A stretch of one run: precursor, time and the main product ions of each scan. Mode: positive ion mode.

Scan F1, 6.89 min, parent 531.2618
183.8835[4] 216.9291[7] 237.1176[11] 252.9947[11] 272.1091[11] 311.2916[10] 312.3203[17] 320.1106[8] 403.2235[4] 408.0569[4] 447.1356[6] 487.2993[25] 515.2309[11] 518.2340[6] 531.2567[100]

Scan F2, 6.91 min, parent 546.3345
152.1987[6] 214.9729[6] 249.1866[13] 263.0482[53] 265.0560[21] 316.2030[6] 319.1059[52] 319.1364[17] 320.1197[14] 327.9889[24] 337.7935[6] 368.9967[6] 375.1784[100] 376.1875[25] 431.2423[79] 432.7887[6] 487.3039[55] 487.9364[13] 488.2604[15] 488.3132[84] 509.2788[11]

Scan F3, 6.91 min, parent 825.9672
245.8870[24] 256.9712[19] 263.8922[20] 325.1565[23] 337.1927[34] 337.9090[21] 342.8667[18] 471.9084[19] 510.2753[31] 531.2502[55] 541.3062[22] 581.9247[36] 619.2142[15] 673.9323[19] 677.9603[21] 677.9973[23] 695.9316[15] 768.4947[16] 790.9716[19] 822.9312[21] 824.4071[15] 825.9716[100]

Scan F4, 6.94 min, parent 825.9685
236.9569[14] 241.9394[11] 247.8926[16] 250.9050[15] 266.8779[10] 275.8995[14] 341.1330[17] 357.8989[13] 474.1554[13] 507.2642[14] 515.7430[11] 555.9951[8] 561.9282[10] 577.9824[9] 581.9456[22] 631.2018[10] 673.9508[9] 694.9484[11] 697.1155[12] 758.8290[8] 814.4387[14] 825.9691[100]

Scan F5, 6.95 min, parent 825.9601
189.8461[10] 193.9539[28] 203.9147[22] 245.9038[24] 263.9012[17] 264.9327[12] 273.9183[19] 319.9543[10] 337.1016[32] 357.9104[21] 398.2487[19] 427.1563[13] 431.1250[19] 447.9135[23] 459.8985[14] 545.2061[11] 561.9361[20] 581.9474[42] 602.9266[13] 616.8690[17] 823.5228[12] 825.9595[100]

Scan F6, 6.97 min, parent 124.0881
116.8988[4] 124.0868[100]

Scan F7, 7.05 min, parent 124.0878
90.0688[4] 124.0877[100]

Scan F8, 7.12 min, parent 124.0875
123.0445[16] 123.0930[12] 124.0854[100]

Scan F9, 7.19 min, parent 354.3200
97.1025[51] 131.0585[62] 132.1010[63] 171.1103[50] 201.1241[18] 215.1696[49] 235.1346[26] 291.2576[45] 292.9006[18] 293.1422[49] 331.3187[100] 332.3046[31] 333.8944[20] 354.3199[94]

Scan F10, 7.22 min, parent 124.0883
123.0924[16] 124.0885[100] 124.4171[8]

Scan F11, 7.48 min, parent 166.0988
119.7238[9] 154.9061[9] 166.0983[100]

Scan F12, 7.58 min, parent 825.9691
220.9580[18] 229.9241[10] 242.8503[8] 258.9484[20] 263.9041[12] 264.8907[17] 271.9483[15] 286.2409[11] 357.9245[30] 358.8911[7] 380.9040[12] 440.1086[9] 449.9136[17] 470.8873[23] 471.9052[19] 489.9242[8] 552.8495[7] 581.9166[14] 767.4606[15] 804.1703[9] 823.4991[9] 825.9747[100]

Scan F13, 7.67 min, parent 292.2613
151.1402[7] 186.8880[14] 203.0264[7] 211.0358[8] 237.8875[7] 287.1330[7] 292.2637[100]

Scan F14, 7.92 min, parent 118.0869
118.0875[100]

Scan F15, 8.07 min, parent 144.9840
103.9553[11] 121.9672[94] 122.0208[13] 144.9846[100]

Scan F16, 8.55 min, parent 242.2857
103.8500[39] 182.0699[100] 208.7739[37]

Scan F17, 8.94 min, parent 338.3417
80.8878[27] 142.1304[94] 144.8216[27] 204.2412[27] 238.1623[27] 288.9046[27] 294.1555[72] 303.2855[33] 336.1545[64] 336.1953[100]

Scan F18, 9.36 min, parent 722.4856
312.2999[6] 321.1566[6] 327.0764[9] 328.0809[12] 350.9982[5] 383.1461[12] 415.2169[6] 439.2039[33] 440.2168[5] 495.2591[26] 496.2687[7] 551.3345[27] 551.4946[8] 552.3349[13] 552.5060[11] 607.3931[27] 608.4058[7] 663.4495[100] 664.4577[71] 665.4306[6] 685.1092[6] 685.4347[29]

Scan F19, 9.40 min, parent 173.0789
95.0495[15] 100.0788[17] 112.0840[11] 173.0805[100]

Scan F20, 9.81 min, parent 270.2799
129.9939[7] 177.8565[2] 227.0627[7] 233.9567[2] 243.9432[6] 270.2787[100]

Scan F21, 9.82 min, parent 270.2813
142.9656[5] 169.0452[5] 171.0855[6] 183.0625[2] 211.2071[4] 228.2377[5] 230.1231[4] 270.2827[100]

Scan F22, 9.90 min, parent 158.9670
90.9760[100] 93.5529[4]

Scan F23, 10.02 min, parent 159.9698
90.9422[34] 97.9577[44] 108.9652[37] 112.9522[27] 113.9660[34] 115.9816[38] 119.0769[11] 131.9761[71] 133.9899[100] 134.9916[34] 149.9829[57] 150.0154[11] 150.9768[34] 154.9561[43] 159.9714[82]

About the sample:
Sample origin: Staphylococcus aureus
MS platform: maXis
Material: bacterial isolate extract
Clinical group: atopic dermatitis
Extract: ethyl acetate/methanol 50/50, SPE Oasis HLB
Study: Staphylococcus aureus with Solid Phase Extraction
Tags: metabolomics, LC-MS
MassIVE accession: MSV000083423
